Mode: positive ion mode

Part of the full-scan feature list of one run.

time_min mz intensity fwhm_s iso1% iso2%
17.70 129.993 3.2e1 21 - -
17.70 547.497 2.5e1 4 - -
17.71 603.573 3.7e1 7 - -
17.71 661.659 3.1e1 5 - -
17.71 671.624 2.7e1 4 - -
17.71 546.516 2.5e1 4 - -
17.71 145.994 2.3e1 4 - -
17.71 721.743 2.0e1 4 - -
17.71 102.093 1.2e1 4 - -
17.72 617.587 4.3e1 7 - -
17.72 601.550 4.2e1 6 - -
17.72 498.920 3.9e1 4 - -
17.72 524.527 3.9e1 8 - -
17.72 532.483 3.6e1 7 - -
17.72 510.505 3.0e1 4 - -
17.72 518.483 1.5e1 7 - -
17.72 834.748 1.4e1 3 - -
17.72 524.846 1.2e1 7 - -
17.72 565.558 3.6e1 8 - -
17.72 469.936 3.4e1 6 - -
17.72 673.642 3.3e1 10 - -
17.72 572.532 2.7e1 4 - -
17.72 698.661 2.6e1 3 - -
17.72 673.894 2.0e1 4 - -
17.72 102.132 1.5e1 7 - -
17.72 773.808 1.3e1 3 - -
17.72 502.455 9.1e0 3 - -
17.73 637.648 4.2e1 5 - -
17.73 631.587 3.9e1 5 - -
17.73 569.581 2.6e1 3 - -
17.73 519.478 2.1e1 6 - -
17.73 722.768 1.9e1 6 - -
17.74 603.561 3.9e1 6 - -
17.74 656.619 3.7e1 4 - -
17.74 105.961 3.5e1 4 - -
17.74 537.530 2.9e1 6 - -
17.74 657.613 2.7e1 10 - -
17.74 555.575 2.5e1 4 - -
17.74 559.510 2.0e1 5 - -
17.74 506.487 1.9e1 5 - -
17.74 508.942 1.1e1 3 - -
17.75 645.631 3.0e1 4 - -
17.75 551.545 2.9e1 3 - -
17.75 691.678 2.5e1 6 - -
17.75 611.649 2.5e1 5 - -
17.76 644.624 4.1e1 6 - -
17.76 574.536 3.7e1 4 - -
17.76 562.536 3.7e1 3 - -
17.76 685.651 2.7e1 4 - -
17.76 521.489 2.7e1 8 - -
17.76 714.701 2.5e1 5 - -
17.77 567.572 4.3e1 10 - -
17.77 633.628 3.9e1 4 - -
17.77 561.516 3.1e1 4 - -
17.77 545.486 2.6e1 5 - -
17.77 625.558 1.9e1 4 - -
17.78 129.995 2.8e1 4 - -
17.78 628.586 2.6e1 4 - -
17.78 642.611 2.6e1 4 - -
17.78 304.978 1.5e1 3 - -
17.78 553.547 3.4e1 4 - -
17.78 675.670 2.9e1 5 - -
17.78 629.582 2.8e1 4 - -
17.79 273.180 4.3e1 3 - -
17.79 740.702 1.6e1 3 - -
17.80 487.829 3.4e1 4 - -
17.80 635.659 2.5e1 3 - -
17.81 626.670 3.1e1 5 - -
17.82 533.730 2.5e1 3 - -
17.82 687.644 2.5e1 3 - -
17.82 195.999 2.0e1 4 - -
17.83 224.997 4.3e1 3 - -
17.83 341.825 3.5e1 4 - -
17.86 283.917 3.3e1 4 - -
17.87 122.972 1.0e1 3 - -
17.88 214.903 2.6e1 5 - -
17.88 396.756 2.4e1 4 - -
17.89 230.884 2.0e1 3 - -
17.89 102.095 1.0e1 7 - -
17.89 129.954 1.9e1 4 - -
17.89 314.836 1.4e1 3 - -
17.91 145.969 2.3e1 4 - -
17.91 109.024 1.9e1 3 - -
17.91 129.961 1.8e1 4 - -
17.92 404.804 2.2e1 3 - -
17.93 140.966 4.0e1 3 - -
17.93 163.997 3.0e1 4 - -
17.93 262.866 3.0e1 6 - -
17.93 420.804 3.0e1 6 - -
17.94 256.904 3.2e1 5 - -
17.94 117.941 2.7e1 4 - -
17.94 180.996 1.8e1 6 - -
17.94 172.000 4.3e1 15 - -
17.95 110.524 3.3e1 15 - -
17.95 153.961 1.9e1 3 - -
17.95 109.028 1.5e1 3 - -
17.95 176.973 1.3e1 2 - -
17.95 125.476 9.1e0 4 - -
17.95 219.935 6.1e0 3 - -
17.95 167.995 6.1e0 4 - -
